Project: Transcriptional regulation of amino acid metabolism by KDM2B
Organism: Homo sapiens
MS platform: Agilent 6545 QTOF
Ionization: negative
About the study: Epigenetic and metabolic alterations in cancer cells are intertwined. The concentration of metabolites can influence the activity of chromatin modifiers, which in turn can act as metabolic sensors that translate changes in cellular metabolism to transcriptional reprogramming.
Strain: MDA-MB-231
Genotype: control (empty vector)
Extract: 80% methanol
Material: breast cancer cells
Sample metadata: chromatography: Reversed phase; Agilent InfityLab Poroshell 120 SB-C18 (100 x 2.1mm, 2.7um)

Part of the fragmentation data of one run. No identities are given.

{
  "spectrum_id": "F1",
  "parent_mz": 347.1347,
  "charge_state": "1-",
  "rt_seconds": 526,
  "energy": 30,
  "msms": [[72.0358, 2.2], [83.0487, 30.6], [101.0595, 7.8], [127.0386, 11.7], [145.0499, 100.0], [146.0527, 4.0], [162.8794, 2.2], [181.0616, 3.7], [190.0512, 2.2], [219.0881, 53.5], [220.0884, 2.6], [222.9845, 2.8], [242.9877, 3.8], [250.1553, 2.5], [347.1364, 15.0]]
}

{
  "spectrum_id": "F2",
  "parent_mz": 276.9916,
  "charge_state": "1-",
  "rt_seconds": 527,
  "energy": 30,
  "msms": [[128.9948, 2.3], [130.0165, 18.9], [131.0123, 65.1], [144.0314, 7.0], [145.0283, 31.7], [146.0108, 2.9], [147.0083, 2.8], [165.9771, 2.1], [192.9899, 100.0], [193.9932, 5.1], [212.9960, 6.8], [232.0475, 8.6], [233.0431, 9.0], [245.0231, 2.5], [258.0454, 2.7]]
}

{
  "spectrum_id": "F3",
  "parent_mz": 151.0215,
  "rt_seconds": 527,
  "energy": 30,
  "msms": [[50.9002, 4.0], [77.9823, 3.2], [79.9801, 2.9], [100.8728, 3.2], [104.0196, 19.9], [105.0159, 100.0], [107.0486, 3.8], [122.9514, 3.7], [130.0167, 3.6], [130.9924, 13.6]]
}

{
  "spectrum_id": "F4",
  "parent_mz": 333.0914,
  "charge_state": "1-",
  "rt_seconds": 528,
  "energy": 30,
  "msms": [[55.0268, 1.4], [72.9349, 1.9], [116.0509, 1.5], [137.0705, 4.0], [149.0341, 4.1], [171.0579, 5.9], [188.9969, 2.7], [209.0017, 6.7], [211.1244, 4.5], [229.0099, 3.4], [255.1138, 100.0], [256.1175, 11.1], [288.0339, 3.2], [289.0334, 4.3], [314.0319, 6.2], [315.0266, 4.4]]
}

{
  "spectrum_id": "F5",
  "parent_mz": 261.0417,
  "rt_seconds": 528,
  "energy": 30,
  "msms": [[129.0198, 25.9], [130.0167, 100.0], [131.0123, 59.4], [154.9915, 1.6], [216.0386, 2.0], [217.0359, 16.4], [218.0309, 23.8], [219.0262, 3.3], [220.9830, 1.7], [242.0349, 1.6], [243.0306, 9.8], [244.0289, 8.0], [261.0434, 9.9]]
}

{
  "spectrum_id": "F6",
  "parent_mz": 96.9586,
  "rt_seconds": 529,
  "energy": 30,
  "msms": [[78.9574, 62.9], [79.9557, 3.3], [96.9584, 100.0]]
}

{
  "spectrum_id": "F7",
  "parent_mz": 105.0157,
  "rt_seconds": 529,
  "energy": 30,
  "msms": [[51.3900, 52.7], [58.1770, 50.3], [70.7344, 94.2], [87.6476, 58.0], [97.7181, 100.0], [102.6497, 57.4]]
}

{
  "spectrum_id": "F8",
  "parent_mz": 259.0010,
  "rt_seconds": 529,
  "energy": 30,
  "msms": [[55.0546, 4.4], [87.0075, 4.8], [102.9472, 5.2], [128.0235, 21.0], [129.0197, 100.0], [130.0167, 82.1], [131.0123, 6.4], [146.9377, 23.8], [154.9914, 54.5], [163.1459, 5.6], [174.9972, 79.9], [195.0035, 30.0], [198.9824, 5.3], [216.0377, 29.8], [217.0325, 23.7], [218.9869, 9.4], [241.0379, 8.6], [242.0349, 16.2]]
}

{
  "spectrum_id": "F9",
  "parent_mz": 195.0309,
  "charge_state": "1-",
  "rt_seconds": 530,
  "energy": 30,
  "msms": [[61.0087, 6.5], [72.9361, 5.2], [89.0034, 14.5], [92.9275, 17.6], [107.0497, 6.3], [130.9910, 100.0], [133.0091, 5.8], [134.1631, 4.8], [148.9823, 7.2], [154.9915, 13.4], [160.8403, 15.6], [165.8919, 8.5], [174.9996, 16.8], [176.1647, 4.9], [177.0150, 4.9], [190.9991, 6.0], [193.0154, 4.7], [195.0302, 16.7]]
}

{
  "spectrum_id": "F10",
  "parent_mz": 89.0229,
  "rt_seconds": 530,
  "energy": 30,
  "msms": [[59.0125, 3.0], [62.6911, 3.1], [68.5868, 3.0], [72.5811, 4.4], [86.3873, 2.8], [87.0067, 4.2], [89.0233, 100.0]]
}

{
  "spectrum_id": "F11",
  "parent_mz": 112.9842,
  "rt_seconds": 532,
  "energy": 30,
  "msms": [[68.9942, 100.0], [70.8808, 3.0], [112.9837, 5.1]]
}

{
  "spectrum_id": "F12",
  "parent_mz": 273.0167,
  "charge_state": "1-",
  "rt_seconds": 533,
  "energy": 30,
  "msms": [[59.0125, 10.2], [87.0067, 9.0], [121.8877, 7.6], [129.0199, 16.9], [144.0314, 9.3], [161.9274, 8.1], [169.0074, 100.0], [180.9900, 12.6], [189.0142, 31.4], [192.9899, 17.4], [198.7670, 8.9], [209.0191, 8.9], [212.9960, 13.3], [228.8850, 12.3], [229.8835, 9.2], [232.9858, 24.0]]
}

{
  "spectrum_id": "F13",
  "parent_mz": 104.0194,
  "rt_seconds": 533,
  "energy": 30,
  "msms": [[57.4172, 68.5], [58.9502, 84.1], [59.1132, 94.1], [77.3074, 76.2], [95.4787, 100.0], [98.7933, 74.1]]
}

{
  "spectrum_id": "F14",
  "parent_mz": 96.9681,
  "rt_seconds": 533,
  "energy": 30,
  "msms": [[72.9331, 1.9], [78.9574, 100.0], [79.9558, 7.1]]
}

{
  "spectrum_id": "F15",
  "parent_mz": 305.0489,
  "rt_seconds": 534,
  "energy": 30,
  "msms": [[129.0199, 6.7], [130.0154, 17.5], [131.0123, 7.2], [154.9915, 11.6], [173.0271, 39.8], [174.0221, 100.0], [175.0195, 54.5], [181.0056, 17.7], [192.9899, 8.3], [201.0132, 13.6], [220.9829, 20.0], [243.0308, 11.1], [244.0257, 7.5], [261.0437, 10.7], [262.0387, 12.6], [286.0413, 8.9], [287.0395, 57.4], [288.0335, 47.3]]
}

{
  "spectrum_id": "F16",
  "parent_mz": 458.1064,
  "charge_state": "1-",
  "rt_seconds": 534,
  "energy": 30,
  "msms": [[61.9464, 2.7], [72.9349, 2.7], [76.0232, 2.9], [84.0783, 2.4], [124.0057, 100.0], [125.0309, 2.5], [138.9388, 2.3], [149.9861, 5.6], [205.0271, 6.4], [340.0994, 7.8], [343.0393, 7.9], [380.1315, 69.3], [381.1389, 4.6], [414.1189, 7.8], [452.2740, 3.1]]
}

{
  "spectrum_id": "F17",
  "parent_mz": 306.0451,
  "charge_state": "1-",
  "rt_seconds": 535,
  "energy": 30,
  "msms": [[130.0153, 11.7], [131.0120, 19.8], [154.9915, 4.9], [173.0270, 13.9], [174.0242, 93.5], [175.0192, 100.0], [181.0084, 7.5], [192.9899, 3.8], [218.0311, 6.6], [220.9830, 6.1], [244.0293, 12.5], [245.0267, 5.8], [261.0397, 6.8], [262.0392, 19.6], [263.0353, 8.2], [287.0393, 25.9], [288.0338, 59.5], [289.0330, 21.1]]
}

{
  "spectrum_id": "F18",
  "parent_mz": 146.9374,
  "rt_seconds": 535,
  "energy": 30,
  "msms": [[51.6453, 97.2], [56.6848, 82.1], [59.3216, 93.3], [66.6520, 86.3], [71.8766, 100.0], [87.9238, 88.9], [97.7199, 97.7]]
}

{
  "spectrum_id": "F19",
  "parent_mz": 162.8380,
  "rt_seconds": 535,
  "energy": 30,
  "msms": [[54.9587, 1.8], [92.9947, 3.0], [111.0241, 1.8], [118.9917, 22.3], [127.9273, 1.7], [142.9910, 8.4], [162.8380, 100.0]]
}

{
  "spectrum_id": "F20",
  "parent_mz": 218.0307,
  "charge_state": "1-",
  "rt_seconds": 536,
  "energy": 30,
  "msms": [[86.0086, 2.4], [87.0051, 6.3], [112.9838, 2.3], [130.0153, 0.6], [132.9887, 0.5], [152.9959, 0.8], [170.9857, 0.9], [172.0275, 1.4], [173.0247, 2.5], [198.9824, 1.1], [200.0194, 1.6], [201.0159, 1.1], [218.0311, 100.0]]
}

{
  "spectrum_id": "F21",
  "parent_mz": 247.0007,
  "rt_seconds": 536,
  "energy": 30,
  "msms": [[68.9943, 16.7], [92.9939, 12.6], [94.9939, 28.5], [112.9835, 39.9], [115.0189, 25.7], [130.0167, 11.9], [133.0062, 6.2], [173.0270, 9.4], [174.0242, 24.8], [176.9970, 100.0], [201.0213, 12.9], [202.0170, 20.4], [203.0341, 7.5], [206.9875, 11.0], [217.0327, 25.3], [218.0309, 34.8], [219.0269, 8.3], [226.9919, 8.4]]
}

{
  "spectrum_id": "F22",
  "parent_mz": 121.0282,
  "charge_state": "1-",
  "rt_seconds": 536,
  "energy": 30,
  "msms": [[50.0824, 4.1], [54.9054, 4.1], [60.2258, 4.0], [70.5137, 16.5], [93.7977, 3.9], [94.6453, 4.1], [97.7171, 8.1], [100.7864, 4.0], [117.6600, 4.3], [121.0281, 100.0]]
}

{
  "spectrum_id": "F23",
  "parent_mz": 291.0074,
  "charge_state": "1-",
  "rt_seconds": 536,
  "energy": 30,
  "msms": [[129.0199, 3.1], [130.0163, 16.0], [131.0120, 14.6], [145.0285, 7.2], [166.9913, 14.0], [182.9856, 4.8], [186.9970, 100.0], [204.9881, 3.8], [207.0042, 39.4], [210.9819, 7.2], [218.0311, 4.9], [227.0113, 8.5], [230.9883, 8.6], [244.0293, 4.3], [245.0231, 3.4], [255.8887, 3.3]]
}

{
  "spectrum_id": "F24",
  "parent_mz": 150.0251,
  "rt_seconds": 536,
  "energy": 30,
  "msms": [[73.9395, 6.3], [77.9836, 6.0], [98.0745, 6.2], [104.0197, 51.6], [105.0160, 100.0], [121.0281, 6.7], [130.0153, 7.1], [131.0123, 19.1], [138.0083, 5.5]]
}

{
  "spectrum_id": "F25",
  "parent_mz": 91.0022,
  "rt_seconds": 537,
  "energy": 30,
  "msms": [[50.4244, 67.5], [56.7784, 73.1], [59.1175, 75.2], [72.5061, 100.0], [79.2986, 88.9]]
}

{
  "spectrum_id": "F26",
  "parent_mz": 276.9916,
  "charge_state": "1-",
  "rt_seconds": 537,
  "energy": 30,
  "msms": [[79.1114, 1.9], [89.0257, 1.8], [130.0153, 21.3], [131.0125, 63.8], [144.0314, 8.9], [145.0285, 23.9], [146.0108, 3.5], [146.9863, 1.9], [192.9875, 100.0], [193.9932, 2.6], [212.9960, 7.6], [216.9905, 4.1], [218.0311, 2.8], [232.0475, 9.3], [233.0425, 14.6], [259.0391, 3.7]]
}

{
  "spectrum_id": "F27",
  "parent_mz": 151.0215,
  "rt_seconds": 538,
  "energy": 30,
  "msms": [[54.0711, 4.1], [104.0196, 18.6], [105.0159, 100.0], [117.8806, 4.3], [130.9924, 16.6], [137.9345, 4.2]]
}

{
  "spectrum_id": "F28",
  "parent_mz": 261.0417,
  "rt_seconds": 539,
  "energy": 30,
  "msms": [[129.0199, 23.5], [130.0167, 100.0], [131.0123, 57.1], [154.9915, 1.0], [216.0386, 2.0], [217.0329, 16.3], [218.0309, 26.6], [219.0270, 3.3], [220.9830, 1.8], [242.0349, 1.8], [243.0305, 10.1], [244.0293, 9.1], [261.0435, 9.9]]
}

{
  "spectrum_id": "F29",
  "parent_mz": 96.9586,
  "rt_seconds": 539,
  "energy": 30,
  "msms": [[78.9574, 60.8], [79.9558, 4.5], [96.9584, 100.0]]
}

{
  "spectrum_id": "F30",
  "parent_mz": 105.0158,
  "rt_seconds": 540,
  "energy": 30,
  "msms": [[50.5138, 17.8], [54.7483, 15.3], [97.7189, 100.0]]
}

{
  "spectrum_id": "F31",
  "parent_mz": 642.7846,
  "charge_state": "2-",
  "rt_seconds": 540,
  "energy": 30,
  "msms": [[96.0074, 12.2], [128.0343, 100.0], [129.0655, 45.3], [146.0446, 19.5], [348.6453, 13.1], [433.6988, 14.0], [440.2136, 13.7], [476.2301, 12.2], [482.2101, 21.8], [498.2265, 16.5], [524.7342, 7.9], [546.7330, 69.2], [547.2298, 30.0], [568.7427, 22.2], [569.2596, 36.8], [903.4078, 16.9], [947.4238, 9.5], [1094.4760, 8.9]]
}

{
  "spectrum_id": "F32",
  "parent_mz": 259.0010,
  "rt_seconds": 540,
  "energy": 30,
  "msms": [[90.9247, 4.5], [128.0237, 25.9], [129.0199, 100.0], [130.0153, 79.4], [131.0123, 8.4], [146.9373, 14.7], [154.9920, 40.2], [170.9858, 5.7], [174.9975, 73.8], [195.0043, 16.2], [198.9824, 7.9], [216.0383, 23.2], [217.0359, 16.5], [218.9869, 8.6], [238.9923, 9.4], [241.0379, 7.7], [242.0349, 12.7], [255.3035, 4.3]]
}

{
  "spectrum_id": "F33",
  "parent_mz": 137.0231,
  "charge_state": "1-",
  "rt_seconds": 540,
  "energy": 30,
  "msms": [[57.1294, 11.4], [71.1709, 13.7], [82.0429, 11.6], [93.0329, 100.0], [109.7917, 11.7], [117.2025, 11.4], [137.0233, 32.1]]
}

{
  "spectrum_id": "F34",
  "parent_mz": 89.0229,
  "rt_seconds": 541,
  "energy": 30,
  "msms": [[60.9915, 3.0], [64.9639, 3.6], [71.0123, 6.3], [89.0233, 100.0]]
}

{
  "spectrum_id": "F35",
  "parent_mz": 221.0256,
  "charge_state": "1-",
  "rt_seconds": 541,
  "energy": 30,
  "msms": [[71.0645, 14.4], [87.9238, 14.9], [89.0034, 16.3], [92.9939, 12.2], [103.9192, 29.7], [113.0008, 12.0], [118.8984, 15.1], [131.0123, 11.7], [133.0644, 20.6], [137.0005, 13.2], [154.9915, 21.0], [160.9855, 11.4], [174.0224, 36.7], [175.0193, 100.0], [176.9034, 11.1], [180.9923, 16.2], [184.8784, 13.0], [185.8746, 39.5]]
}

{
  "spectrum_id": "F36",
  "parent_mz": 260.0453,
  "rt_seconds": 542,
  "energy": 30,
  "msms": [[59.0125, 1.2], [99.0434, 1.2], [128.0235, 4.1], [129.0198, 57.0], [130.0166, 100.0], [131.0123, 27.8], [154.9915, 6.3], [174.9974, 7.4], [195.0043, 1.4], [216.0387, 10.9], [217.0327, 25.9], [218.0308, 10.4], [218.9869, 1.6], [220.9830, 2.5], [238.9923, 1.2], [242.0346, 7.3], [243.0307, 13.7], [260.0463, 9.4]]
}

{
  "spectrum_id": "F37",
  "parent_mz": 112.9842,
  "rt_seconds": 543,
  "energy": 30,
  "msms": [[68.9943, 100.0], [69.9976, 2.1], [71.4256, 1.5], [97.7190, 1.5], [112.9848, 5.2]]
}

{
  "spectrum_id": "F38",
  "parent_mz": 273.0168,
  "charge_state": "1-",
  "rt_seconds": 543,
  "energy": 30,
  "msms": [[59.0125, 13.6], [67.9161, 10.2], [72.0909, 11.7], [87.0075, 11.3], [92.9939, 18.4], [129.0199, 14.3], [130.0153, 10.9], [149.0013, 14.9], [169.0078, 100.0], [180.9877, 11.3], [184.8808, 10.2], [189.0140, 51.5], [192.9899, 17.0], [196.1328, 13.1], [208.9847, 12.6], [212.9989, 14.4], [232.9824, 38.6], [253.0130, 11.2]]
}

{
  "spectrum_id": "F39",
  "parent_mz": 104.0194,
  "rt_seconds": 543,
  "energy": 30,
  "msms": [[52.8306, 99.4], [55.9913, 87.3], [71.9246, 100.0], [72.6668, 99.7], [72.7880, 96.2], [78.5121, 89.4], [83.5601, 90.9]]
}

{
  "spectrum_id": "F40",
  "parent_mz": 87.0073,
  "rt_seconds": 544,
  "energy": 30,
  "msms": [[56.9077, 31.1], [72.9325, 36.2], [74.9514, 29.4], [87.0075, 100.0]]
}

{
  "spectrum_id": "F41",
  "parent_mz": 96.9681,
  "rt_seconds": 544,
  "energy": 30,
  "msms": [[55.8925, 1.2], [78.9574, 100.0], [79.9557, 6.8]]
}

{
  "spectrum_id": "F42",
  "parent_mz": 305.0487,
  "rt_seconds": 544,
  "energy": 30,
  "msms": [[130.0167, 13.4], [131.0123, 10.5], [154.9915, 10.4], [173.0267, 37.3], [174.0241, 100.0], [175.0194, 44.0], [181.0079, 19.3], [201.0132, 11.3], [220.9839, 14.9], [224.9972, 6.1], [243.0308, 6.6], [244.0257, 9.3], [244.9831, 6.2], [261.0437, 10.0], [262.0387, 14.6], [286.0413, 10.7], [287.0394, 52.3], [288.0334, 41.6]]
}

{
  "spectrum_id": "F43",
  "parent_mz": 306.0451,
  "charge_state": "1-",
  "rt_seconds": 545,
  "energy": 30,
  "msms": [[130.0156, 14.7], [131.0120, 20.1], [173.0267, 15.9], [174.0223, 100.0], [175.0192, 88.2], [181.0084, 6.9], [182.9856, 5.9], [218.0311, 6.3], [220.9830, 5.7], [243.0308, 6.0], [244.0257, 11.2], [245.0231, 8.7], [261.0437, 6.1], [262.0378, 17.8], [263.0353, 8.0], [287.0393, 20.2], [288.0337, 65.1], [289.0338, 21.4]]
}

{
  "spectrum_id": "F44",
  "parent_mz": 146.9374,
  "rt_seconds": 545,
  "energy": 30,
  "msms": [[71.2211, 100.0], [96.4838, 46.5], [102.9472, 68.7], [107.0287, 40.0]]
}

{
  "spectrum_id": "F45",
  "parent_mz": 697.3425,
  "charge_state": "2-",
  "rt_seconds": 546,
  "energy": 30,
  "msms": [[110.0234, 9.1], [115.0027, 18.0], [153.0301, 14.0], [171.0409, 10.1], [277.1666, 49.3], [319.1881, 100.0], [320.1909, 11.2], [336.1953, 9.4], [420.2204, 18.0], [442.2163, 35.6], [442.7210, 11.7], [528.2404, 8.5], [688.8318, 12.2], [769.4313, 25.5], [770.4185, 18.4], [841.4476, 21.6], [885.4491, 25.6], [941.4773, 18.8]]
}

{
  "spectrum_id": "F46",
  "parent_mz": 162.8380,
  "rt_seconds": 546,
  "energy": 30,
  "msms": [[89.1230, 1.8], [92.9947, 4.3], [114.9980, 2.4], [118.9907, 22.9], [142.9927, 8.2], [162.8380, 100.0]]
}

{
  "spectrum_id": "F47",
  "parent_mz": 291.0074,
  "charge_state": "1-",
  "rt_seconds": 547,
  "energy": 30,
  "msms": [[130.0152, 19.5], [131.0122, 14.8], [145.0285, 5.8], [163.1104, 3.3], [166.9917, 9.2], [182.9879, 4.8], [186.9970, 100.0], [191.9566, 3.2], [202.9930, 5.1], [207.0048, 36.2], [210.9819, 4.8], [217.0329, 4.5], [218.0311, 4.7], [227.0113, 5.7], [230.9883, 8.0], [244.0257, 4.6], [245.0231, 4.4], [287.8532, 3.3]]
}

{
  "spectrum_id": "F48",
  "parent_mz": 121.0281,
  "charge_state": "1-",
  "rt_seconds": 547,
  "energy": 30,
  "msms": [[54.9096, 4.4], [79.9685, 4.0], [88.9461, 3.9], [121.0283, 100.0]]
}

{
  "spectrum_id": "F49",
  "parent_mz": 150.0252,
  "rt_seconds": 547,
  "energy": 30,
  "msms": [[78.9987, 6.1], [103.0236, 4.2], [104.0196, 53.5], [105.0158, 100.0], [121.0281, 5.4], [130.0153, 10.6], [130.9924, 9.6]]
}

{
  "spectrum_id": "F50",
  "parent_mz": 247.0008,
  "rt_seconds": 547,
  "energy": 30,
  "msms": [[68.9942, 22.1], [92.9947, 11.8], [94.9937, 23.8], [112.9847, 47.1], [115.0190, 27.1], [130.0167, 9.4], [131.0123, 6.9], [173.0270, 13.1], [174.0225, 16.3], [176.9970, 100.0], [201.0213, 12.9], [202.0203, 24.2], [203.0341, 6.8], [217.0363, 26.0], [218.0313, 35.4], [219.0300, 7.0], [226.9918, 8.5], [246.9994, 13.6]]
}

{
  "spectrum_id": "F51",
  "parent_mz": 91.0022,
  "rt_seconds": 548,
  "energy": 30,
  "msms": [[50.2871, 37.9], [52.0262, 45.9], [58.3592, 41.9], [65.4599, 41.4], [70.6026, 100.0]]
}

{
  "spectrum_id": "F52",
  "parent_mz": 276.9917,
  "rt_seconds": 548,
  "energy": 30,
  "msms": [[62.9874, 2.2], [130.0152, 17.9], [131.0124, 64.6], [144.0314, 7.8], [145.0286, 30.1], [146.0108, 5.1], [175.9720, 2.2], [183.0043, 2.4], [192.9876, 100.0], [193.9906, 2.3], [212.9960, 5.7], [216.9905, 2.1], [232.0475, 6.7], [233.0433, 12.7], [236.9969, 3.0], [258.0454, 2.7], [259.0431, 2.7]]
}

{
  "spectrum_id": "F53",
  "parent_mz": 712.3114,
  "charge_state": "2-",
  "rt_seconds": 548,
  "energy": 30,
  "msms": [[104.0337, 55.4], [172.0746, 35.3], [319.1393, 77.8], [446.1693, 34.0], [629.2888, 51.1], [632.2791, 40.8], [639.2888, 41.4], [645.2792, 75.1], [651.7801, 29.7], [652.2855, 29.7], [660.2908, 50.2], [660.7922, 100.0], [675.2991, 79.1], [675.7987, 46.7], [682.2939, 40.4], [682.8014, 36.8], [695.3598, 36.9], [727.3646, 33.9]]
}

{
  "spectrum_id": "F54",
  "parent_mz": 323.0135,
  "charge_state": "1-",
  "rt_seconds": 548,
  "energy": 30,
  "msms": [[70.9295, 7.1], [78.9574, 11.3], [178.9928, 13.6], [192.9899, 10.5], [198.9984, 100.0], [205.0884, 11.0], [212.2051, 6.8], [219.0059, 54.1], [239.0099, 17.4], [242.9877, 11.0], [262.9948, 14.8]]
}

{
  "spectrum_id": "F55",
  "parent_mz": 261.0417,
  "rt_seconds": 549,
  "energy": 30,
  "msms": [[125.0959, 1.8], [129.0198, 26.4], [130.0167, 100.0], [131.0123, 62.4], [154.9915, 1.6], [187.0966, 4.8], [216.0383, 2.2], [217.0356, 16.5], [218.0308, 24.5], [219.0266, 4.1], [220.9830, 1.1], [242.0349, 1.9], [243.0309, 9.0], [244.0290, 8.5], [261.0435, 11.0]]
}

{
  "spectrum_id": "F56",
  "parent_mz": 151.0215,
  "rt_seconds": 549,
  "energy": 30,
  "msms": [[92.9275, 3.6], [101.9519, 4.2], [104.0196, 14.2], [105.0159, 100.0], [122.9514, 4.0], [130.9924, 14.3], [137.1268, 3.9]]
}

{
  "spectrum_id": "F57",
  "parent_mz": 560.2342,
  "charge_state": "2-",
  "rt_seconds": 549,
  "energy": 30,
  "msms": [[96.0074, 16.6], [97.7199, 11.2], [109.0156, 100.0], [115.0857, 72.3], [164.0709, 16.1], [167.0450, 45.5], [244.0620, 70.8], [283.1406, 29.2], [301.1512, 16.4], [321.0840, 13.2], [323.1342, 40.0], [338.1095, 28.1], [340.1650, 34.1], [455.1891, 16.2], [494.1991, 84.3], [495.2025, 13.9], [538.2256, 17.6], [680.2700, 13.1]]
}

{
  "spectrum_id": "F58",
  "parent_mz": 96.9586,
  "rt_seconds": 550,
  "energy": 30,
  "msms": [[69.8828, 5.6], [78.9574, 67.6], [79.9556, 3.8], [96.9584, 100.0]]
}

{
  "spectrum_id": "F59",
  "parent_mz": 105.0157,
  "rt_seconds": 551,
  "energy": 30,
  "msms": [[53.0070, 49.6], [59.2384, 51.2], [71.2558, 100.0], [76.0717, 49.7], [91.4989, 47.5]]
}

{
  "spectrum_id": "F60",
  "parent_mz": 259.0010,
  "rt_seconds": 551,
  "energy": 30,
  "msms": [[87.0075, 8.5], [102.9472, 4.1], [128.0234, 18.5], [129.0198, 100.0], [130.0152, 72.7], [131.0123, 5.0], [146.9376, 19.4], [154.9916, 50.0], [174.9972, 66.0], [195.0043, 17.8], [198.9824, 10.7], [215.0421, 5.0], [216.0388, 27.6], [217.0358, 18.7], [218.9900, 8.8], [241.0379, 7.5], [242.0349, 14.6], [258.9996, 5.3]]
}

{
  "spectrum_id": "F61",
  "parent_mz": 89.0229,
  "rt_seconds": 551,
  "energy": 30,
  "msms": [[51.5129, 3.0], [71.0123, 3.9], [72.5817, 3.9], [89.0233, 100.0]]
}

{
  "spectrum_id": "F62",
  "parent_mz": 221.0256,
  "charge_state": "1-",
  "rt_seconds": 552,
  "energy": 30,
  "msms": [[71.0668, 12.9], [89.0034, 15.7], [99.9244, 9.2], [103.9190, 26.3], [113.0008, 8.8], [115.9194, 10.7], [118.8984, 9.4], [131.0123, 8.9], [137.0005, 15.1], [154.9915, 18.1], [160.9855, 11.0], [174.0230, 29.8], [175.0191, 100.0], [176.0185, 13.1], [180.9923, 12.6], [185.8743, 25.4], [201.0159, 10.4], [221.0239, 38.5]]
}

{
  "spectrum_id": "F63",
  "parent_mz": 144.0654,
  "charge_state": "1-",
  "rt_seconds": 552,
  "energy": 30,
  "msms": [[52.0551, 84.2], [56.0171, 76.1], [60.9988, 78.1], [69.1009, 74.2], [70.0961, 95.3], [72.9361, 91.4], [78.9029, 81.4], [81.0490, 69.1], [94.9692, 72.2], [100.0752, 83.3], [101.0604, 72.2], [104.9465, 100.0], [105.9044, 71.2], [114.0956, 70.3], [116.8626, 97.9], [119.0461, 82.1], [126.1173, 88.1], [135.8353, 74.8]]
}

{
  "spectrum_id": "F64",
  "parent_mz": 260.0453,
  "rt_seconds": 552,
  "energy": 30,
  "msms": [[128.0235, 3.7], [129.0198, 59.1], [130.0166, 100.0], [131.0123, 23.8], [151.0017, 1.1], [154.9917, 7.8], [174.9971, 6.6], [187.0965, 1.1], [195.0043, 1.9], [198.9824, 1.5], [216.0385, 10.4], [217.0357, 27.2], [218.0308, 10.1], [220.9830, 3.9], [241.0379, 1.1], [242.0343, 7.7], [243.0308, 13.3], [260.0468, 8.9]]
}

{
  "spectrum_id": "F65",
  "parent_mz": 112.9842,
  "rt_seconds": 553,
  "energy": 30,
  "msms": [[68.9943, 100.0], [89.4784, 1.0], [112.9837, 5.5]]
}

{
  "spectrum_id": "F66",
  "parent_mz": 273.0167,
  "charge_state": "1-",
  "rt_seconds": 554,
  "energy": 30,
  "msms": [[59.0120, 17.0], [82.9269, 9.7], [92.9939, 21.8], [129.0199, 26.6], [130.0153, 19.2], [142.9910, 17.9], [169.0078, 100.0], [180.9900, 12.1], [189.0135, 56.0], [208.9847, 18.0], [212.9989, 18.6], [215.2007, 12.6], [225.9252, 12.0], [232.9858, 25.9]]
}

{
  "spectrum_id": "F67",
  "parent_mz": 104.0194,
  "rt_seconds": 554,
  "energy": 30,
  "msms": [[72.3021, 100.0]]
}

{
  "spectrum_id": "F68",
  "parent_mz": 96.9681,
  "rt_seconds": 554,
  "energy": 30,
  "msms": [[78.9574, 100.0], [79.9557, 8.3]]
}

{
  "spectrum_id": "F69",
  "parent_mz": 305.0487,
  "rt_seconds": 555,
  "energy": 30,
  "msms": [[130.0167, 13.5], [131.0123, 12.6], [154.9915, 9.8], [173.0266, 31.2], [174.0242, 100.0], [175.0194, 48.3], [181.0086, 18.1], [201.0132, 12.7], [205.8622, 4.0], [220.9836, 19.0], [224.9972, 7.4], [243.0308, 6.4], [244.0257, 5.2], [261.0437, 9.2], [262.0387, 12.5], [286.0413, 10.0], [287.0391, 49.7], [288.0331, 40.8]]
}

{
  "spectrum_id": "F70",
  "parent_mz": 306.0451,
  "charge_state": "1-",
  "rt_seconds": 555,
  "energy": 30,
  "msms": [[130.0167, 14.1], [131.0119, 19.9], [154.9915, 5.7], [173.0268, 15.9], [174.0242, 100.0], [175.0193, 96.1], [181.0084, 9.1], [182.9879, 4.7], [201.0132, 7.6], [220.9830, 10.5], [244.0257, 12.8], [245.0267, 8.1], [261.0397, 5.8], [262.0390, 20.8], [263.0352, 9.5], [287.0390, 27.8], [288.0338, 77.8], [289.0333, 28.5]]
}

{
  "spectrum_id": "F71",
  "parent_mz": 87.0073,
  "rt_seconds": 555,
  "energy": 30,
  "msms": [[51.2203, 37.6], [58.4604, 39.9], [71.6926, 71.3], [87.0075, 100.0]]
}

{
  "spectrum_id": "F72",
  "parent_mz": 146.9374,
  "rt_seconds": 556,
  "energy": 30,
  "msms": [[71.9136, 100.0], [102.9472, 90.7], [140.9407, 62.1]]
}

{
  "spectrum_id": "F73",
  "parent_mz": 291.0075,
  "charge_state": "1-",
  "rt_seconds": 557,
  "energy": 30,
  "msms": [[62.9874, 2.7], [129.0199, 3.9], [130.0154, 15.1], [131.0125, 17.9], [141.8897, 3.1], [145.0285, 4.9], [166.9917, 10.9], [186.9972, 100.0], [202.9930, 4.8], [207.0044, 46.9], [210.9819, 7.8], [217.0329, 4.6], [227.0113, 12.8], [230.9883, 12.6], [234.8009, 3.5], [244.0293, 5.3], [250.9943, 4.7]]
}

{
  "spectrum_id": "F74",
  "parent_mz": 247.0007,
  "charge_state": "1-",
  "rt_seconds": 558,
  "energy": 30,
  "msms": [[68.9943, 23.5], [92.9948, 17.6], [94.9937, 18.9], [112.9837, 46.4], [115.0193, 22.1], [131.0123, 6.1], [173.0270, 11.3], [174.0247, 18.8], [176.9973, 100.0], [198.9984, 5.2], [201.0213, 12.4], [202.0175, 24.6], [206.9875, 8.1], [217.0334, 25.7], [218.0311, 38.8], [219.0300, 5.4], [226.9951, 7.0], [247.0002, 16.2]]
}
